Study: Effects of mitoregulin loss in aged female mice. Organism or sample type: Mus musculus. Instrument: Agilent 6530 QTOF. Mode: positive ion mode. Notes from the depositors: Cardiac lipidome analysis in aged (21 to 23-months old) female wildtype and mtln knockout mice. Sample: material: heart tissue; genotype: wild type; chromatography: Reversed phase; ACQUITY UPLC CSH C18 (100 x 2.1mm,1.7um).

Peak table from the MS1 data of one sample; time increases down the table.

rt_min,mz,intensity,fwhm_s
4.96,628.478,4.0e3,4
4.96,823.563,3.0e3,23
4.96,580.434,2.8e3,7
4.96,546.338,2.4e3,3
4.97,560.424,7.0e3,6
4.97,574.438,6.3e3,4
4.97,317.145,6.2e3,20
4.97,544.331,5.5e3,5
4.97,217.105,4.4e3,35
4.97,331.161,3.3e3,24
4.97,239.224,2.7e3,14
4.97,1087.648,2.6e3,4
4.98,303.129,3.8e3,24
4.98,263.180,2.8e3,6
4.98,575.900,2.6e3,5
4.98,721.358,1.9e3,6
5.00,612.484,5.8e3,4
5.00,398.328,2.6e3,5
5.00,423.323,2.4e3,4
5.00,124.087,2.2e3,104
5.00,430.422,1.8e3,5
5.01,678.424,6.4e3,6
5.01,1017.129,3.0e3,6
5.01,509.570,2.2e3,6
5.01,384.774,1.9e3,10
5.02,606.440,2.9e3,7
5.03,390.335,7.3e3,6
5.03,822.563,5.1e3,23
5.03,717.691,4.5e3,4
5.03,757.679,3.7e3,5
5.03,509.322,2.5e3,6
5.04,368.353,6.8e3,5
5.04,445.266,2.5e3,5
5.04,374.358,2.4e3,6
5.06,427.254,1.3e4,6
5.06,590.435,1.2e4,4
5.06,576.417,1.1e4,5
5.06,467.244,8.7e3,6
5.06,506.341,6.2e3,5
5.06,489.314,6.2e3,5
5.06,502.318,5.2e3,18
5.06,307.336,3.1e3,8
5.06,462.290,2.8e3,5
5.06,367.358,2.0e3,4
5.07,476.326,4.3e3,25
5.07,385.368,2.6e3,6
5.07,745.570,1.9e3,5
5.08,702.214,6.4e3,4
5.08,546.409,4.1e3,6
5.08,562.409,2.8e3,6
5.08,516.334,2.0e3,20
5.08,547.405,2.0e3,6
5.09,884.545,9.7e3,9
5.09,642.437,6.7e3,5
5.09,712.513,4.2e3,4
5.09,889.501,1.9e3,9
5.10,441.299,3.2e3,14
5.10,698.484,2.0e3,4
5.11,422.398,4.2e3,6
5.11,623.645,3.6e3,3
5.11,444.382,2.9e3,6
5.14,425.445,4.3e3,4
5.14,494.494,3.2e3,5
5.14,694.462,2.5e3,7
5.14,687.675,2.1e3,6
5.15,437.194,7.2e3,13
5.15,885.547,5.8e3,9
5.16,716.691,5.8e3,6
5.16,111.117,2.0e3,6
5.17,355.368,2.9e4,5
5.17,319.336,1.4e4,6
5.17,321.317,7.0e3,6
5.17,140.068,4.9e3,5
5.17,749.603,2.2e3,5
5.17,866.574,1.9e3,28
5.19,693.386,6.2e3,4
5.19,343.349,4.6e3,6
5.19,376.299,3.3e3,7
5.20,767.612,5.6e3,5
5.20,1006.661,4.8e3,4
5.20,1019.019,4.7e3,6
5.20,302.303,2.7e3,6
5.21,419.324,1.4e4,11
5.21,566.443,1.1e4,5
5.21,860.545,4.8e3,4
5.23,385.331,8.8e3,6
5.23,484.330,2.1e3,5
5.23,667.962,1.8e3,17
5.23,472.436,1.8e3,6
5.24,344.228,3.7e3,303
5.24,526.381,2.4e3,4
5.24,525.902,2.2e3,5
5.27,362.301,4.1e3,8
5.27,506.421,3.3e3,16
5.27,886.560,2.4e3,8
5.27,736.448,2.2e3,4
5.27,666.370,2.1e3,4
5.27,520.436,2.0e3,23
5.28,436.415,7.5e3,5
5.28,458.398,5.0e3,5
5.28,575.906,3.6e3,11
5.28,606.474,2.2e3,6
5.28,537.535,1.9e3,5
5.28,750.472,1.9e3,4
5.29,656.483,4.6e3,4
5.29,841.502,2.8e3,8
5.29,221.111,2.7e3,57
5.29,743.587,2.7e3,4
5.29,523.520,2.4e3,5
5.29,757.597,1.9e3,4
5.30,836.545,1.2e4,7
5.30,441.300,5.0e3,16
5.30,819.520,2.7e3,9
5.30,678.456,2.2e3,4
5.32,826.539,5.0e3,6
5.34,764.547,1.1e4,5
5.34,421.363,7.0e3,5
5.34,407.316,2.9e3,10
5.34,321.351,2.7e3,4
5.34,399.375,2.0e3,4
5.35,694.468,2.3e4,5
5.35,778.562,4.5e3,5
5.35,413.267,2.7e3,26
5.36,481.875,9.0e3,5
5.36,795.645,2.9e3,6
5.36,962.737,2.2e3,6
5.37,698.482,2.9e3,6
5.37,398.333,2.2e3,7
5.39,934.640,2.0e4,4
5.39,526.366,2.1e3,9
5.40,939.595,1.2e4,4
5.40,955.570,1.1e4,5
5.41,540.033,2.3e3,60
5.41,384.773,1.8e3,55
5.43,575.906,4.2e3,7
5.43,685.920,4.0e3,5
5.45,118.086,2.3e4,58
5.45,217.105,4.5e3,43
5.46,303.129,4.9e3,31
5.46,812.544,2.2e3,9
5.46,227.205,1.9e3,31
5.47,547.519,3.6e3,5
5.47,587.512,3.1e3,5
5.48,436.415,6.8e3,5
5.48,458.396,5.7e3,5
5.48,523.521,2.9e3,6
5.48,537.535,2.8e3,5
5.49,433.364,1.1e4,5
5.49,333.351,2.4e3,6
5.51,541.263,1.9e4,5
5.51,536.309,6.0e3,5
5.51,557.237,3.5e3,5
5.52,670.468,2.4e4,5
5.52,1006.767,1.9e4,6
5.52,740.546,1.2e4,5
5.52,525.902,5.3e3,6
5.52,754.561,5.1e3,5
5.52,526.394,4.8e3,4
5.52,519.282,3.3e3,5
5.52,675.426,2.3e3,6
5.52,427.256,2.0e3,4
5.53,354.301,8.5e3,5
5.53,788.544,6.8e3,7
5.53,336.262,6.2e3,6
5.53,707.594,5.0e3,6
5.53,675.422,2.5e3,6
5.54,771.517,2.9e3,7
5.54,421.329,2.2e3,11
5.54,793.499,2.1e3,6
5.54,399.348,2.0e3,6
5.55,554.442,5.3e3,6
5.58,352.357,5.0e3,6
5.59,852.555,1.6e4,6
5.59,317.145,7.0e3,33
5.59,350.342,5.6e3,6
5.59,222.112,5.2e3,60
5.59,494.495,2.8e3,4
5.60,448.337,5.0e3,6
5.60,261.131,4.2e3,42
5.60,895.662,2.9e3,7
5.60,526.368,2.3e3,13
5.60,693.579,2.0e3,6
5.61,822.484,2.0e4,5
5.61,766.562,8.4e3,4
5.61,850.590,4.0e3,6
5.61,225.209,3.6e3,36
5.61,806.519,2.0e3,4
5.62,696.483,1.7e4,4
5.62,780.575,3.6e3,4
5.64,224.128,1.1e4,60
5.64,752.536,2.0e3,4
5.65,867.630,1.8e4,6
5.65,186.058,1.1e4,55
5.65,434.321,1.1e4,5
5.65,331.161,3.8e3,33
5.65,211.193,2.2e3,35
5.65,242.284,2.2e3,328
5.66,239.223,3.2e3,36
5.67,756.524,2.2e3,5
5.69,398.328,5.0e3,6
5.71,795.645,8.1e3,5
5.72,496.473,8.8e3,5
5.72,776.232,4.4e3,5
5.72,777.233,3.8e3,5
5.73,851.555,4.0e3,6
5.74,1006.767,2.2e4,5
5.74,336.262,5.4e3,6
5.75,608.465,4.3e3,6
5.75,810.522,1.9e3,3
5.75,779.542,1.9e3,9
5.78,822.561,4.0e3,6
5.78,712.504,3.1e3,7
5.79,888.519,2.1e4,9
5.79,958.595,9.5e3,9
5.79,972.611,4.5e3,10
5.79,691.400,2.6e3,6
5.79,187.060,1.9e3,55
5.80,726.531,1.3e4,5
5.80,653.443,7.2e3,3
5.80,838.559,5.3e3,8
5.80,675.423,4.3e3,5
5.80,770.542,1.9e3,4
5.80,786.545,1.8e3,4
5.81,469.330,2.8e3,23
5.83,104.134,4.5e3,62
5.83,131.162,4.0e3,61
5.83,540.415,3.4e3,6
5.84,117.147,2.7e4,62
5.84,656.510,2.8e3,4
5.85,893.476,2.5e3,9
5.85,866.571,2.0e3,10
5.86,525.901,2.4e3,6
5.86,378.374,2.1e3,5
5.87,675.544,8.4e3,6
5.87,849.611,2.0e3,5
5.87,450.428,1.9e3,4
5.88,900.553,2.1e4,5
5.88,786.509,1.9e4,6
5.88,894.597,4.5e3,6
5.88,701.438,4.3e3,6
5.88,816.551,4.0e3,9
5.88,447.349,3.4e3,25
5.88,808.507,3.3e3,5
5.88,679.460,3.2e3,5
5.88,916.541,2.7e3,6
5.88,796.557,2.2e3,8
5.88,809.531,1.9e3,8
5.88,1050.445,1.9e3,5
5.90,752.550,1.2e4,5
5.90,826.539,8.0e3,6
5.90,724.518,4.9e3,5
5.90,725.511,2.7e3,5
5.90,738.523,2.0e3,6
5.92,850.580,6.5e3,11
5.93,623.466,3.6e3,6
5.93,415.979,2.0e3,4
5.94,800.521,1.4e4,5
5.96,449.396,1.4e4,5
5.96,762.538,2.1e3,11
5.97,990.666,3.6e3,5
5.97,995.622,2.4e3,4
5.98,679.708,5.5e3,4
5.98,678.505,2.0e3,7
5.98,413.268,1.9e3,16
5.99,705.724,1.6e4,4
5.99,731.739,1.2e4,4
5.99,429.373,3.9e3,6
6.00,388.355,2.0e3,5
6.01,789.551,1.9e3,19
6.03,723.552,4.3e3,10
6.03,783.561,1.9e3,9
6.04,802.536,8.0e3,10
6.04,679.452,3.0e3,5
6.04,540.404,2.8e3,21
6.04,590.434,2.5e3,8
6.04,724.547,2.1e3,11
6.05,836.531,7.7e3,6
6.05,1372.001,4.5e3,4
6.05,464.447,2.9e3,4
6.06,813.558,3.3e3,8
6.06,774.537,1.9e3,6
6.06,356.351,1.8e3,50
6.07,876.553,2.5e4,6
6.07,814.573,1.0e4,8
6.07,791.556,3.1e3,9
6.07,870.594,2.8e3,6
6.07,892.533,2.6e3,6
6.07,851.559,2.5e3,4
6.07,795.523,1.9e3,11
6.09,816.556,1.5e4,6
6.09,842.513,7.6e3,7
6.09,838.540,3.6e3,6
6.09,705.531,2.3e3,9
6.09,852.048,1.9e3,6
6.10,894.527,5.3e3,8
6.10,808.561,4.0e3,9
6.10,810.561,3.9e3,9
6.10,976.431,3.3e3,8
6.10,911.514,3.0e3,9
6.10,809.552,2.1e3,14
6.11,827.039,3.3e3,6
6.11,589.924,2.5e3,6
6.11,667.982,2.1e3,4
6.11,667.491,2.1e3,5
6.12,645.477,2.4e4,6
6.12,430.654,9.7e3,6
6.12,1289.943,5.2e3,6
6.12,704.524,4.3e3,10
6.13,886.572,7.6e3,4
6.14,736.493,4.4e3,7
6.14,776.527,3.5e3,4
6.14,795.638,3.4e3,4
6.16,798.563,2.0e3,6
6.17,754.540,2.4e4,6
6.17,937.528,5.0e3,4
6.17,495.889,4.4e3,5
6.17,872.578,4.0e3,6
6.17,1002.449,3.7e3,3
6.17,840.048,3.2e3,2
6.17,910.516,2.6e3,3
6.17,912.518,1.8e3,8
6.18,868.526,2.0e4,12
6.18,853.054,1.3e4,11
6.18,920.540,8.3e3,4
6.18,844.564,3.4e3,11
6.18,819.569,2.0e3,6
6.19,1635.115,8.6e3,9
6.19,738.526,2.8e3,18
6.19,950.551,2.6e3,4
6.19,1301.818,2.0e3,9
6.20,1682.112,2.1e4,7
6.20,1267.333,9.3e3,8
6.20,841.563,8.9e3,9
6.20,1682.616,7.5e3,6
6.20,837.580,3.5e3,11
6.20,1259.343,3.0e3,9
6.20,1248.352,2.6e3,9
6.20,917.671,1.9e3,9
6.22,770.514,8.5e3,6
6.22,1256.341,6.8e3,8
6.22,1671.115,6.3e3,4
6.22,931.687,3.3e3,8
6.22,1674.624,3.3e3,7
6.22,542.477,3.2e3,6
6.22,1664.629,2.3e3,5
6.22,810.574,2.3e3,4
6.23,575.907,5.7e3,6
6.23,833.229,4.7e3,3
6.23,1666.126,4.1e3,8
6.23,1675.122,3.2e3,6
6.23,427.378,3.2e3,9
6.23,885.547,2.8e3,6
6.23,1150.806,2.5e3,6
6.23,1687.102,2.0e3,8
6.24,902.575,1.6e4,6
6.24,1592.066,1.3e4,5
6.24,1642.083,3.3e3,5
6.25,812.525,2.6e4,5
6.25,1610.111,5.6e3,6
6.25,1636.116,5.5e3,9
6.25,1560.095,4.0e3,5
6.25,738.643,2.6e3,8
6.25,1638.108,2.5e3,8
6.26,1634.112,8.5e3,8
6.26,836.575,7.2e3,13
6.26,1614.058,2.9e3,5
6.28,784.500,3.9e3,7
6.28,950.528,2.1e3,9
6.28,810.560,2.1e3,4
6.28,845.567,2.0e3,9
6.28,1519.117,1.9e3,4
6.29,698.498,1.5e4,5
6.29,1511.028,2.8e3,4
6.29,769.572,2.6e3,4
6.30,721.584,3.5e3,6
6.30,464.445,1.9e3,5
6.31,826.538,7.9e3,6
6.31,838.550,5.1e3,6
6.31,711.539,4.7e3,6
6.31,937.527,4.4e3,6
6.31,910.512,2.9e3,7
6.31,922.543,1.8e3,7
6.32,870.513,1.5e4,4
6.32,707.382,8.1e3,6
6.32,1622.104,4.7e3,6
6.32,1002.445,3.4e3,6
6.32,752.524,3.3e3,6
6.33,914.543,1.2e4,6
6.33,940.575,1.0e4,5
6.33,954.594,4.3e3,4
6.33,886.519,4.3e3,5
6.33,863.457,4.0e3,4
6.33,864.447,2.7e3,4
6.33,634.430,1.8e3,24
6.35,1633.009,2.5e3,3
6.35,900.520,2.2e3,6
6.35,899.514,2.2e3,3
6.36,645.478,2.6e4,6
6.36,1106.781,1.2e4,6
6.36,430.655,7.6e3,6
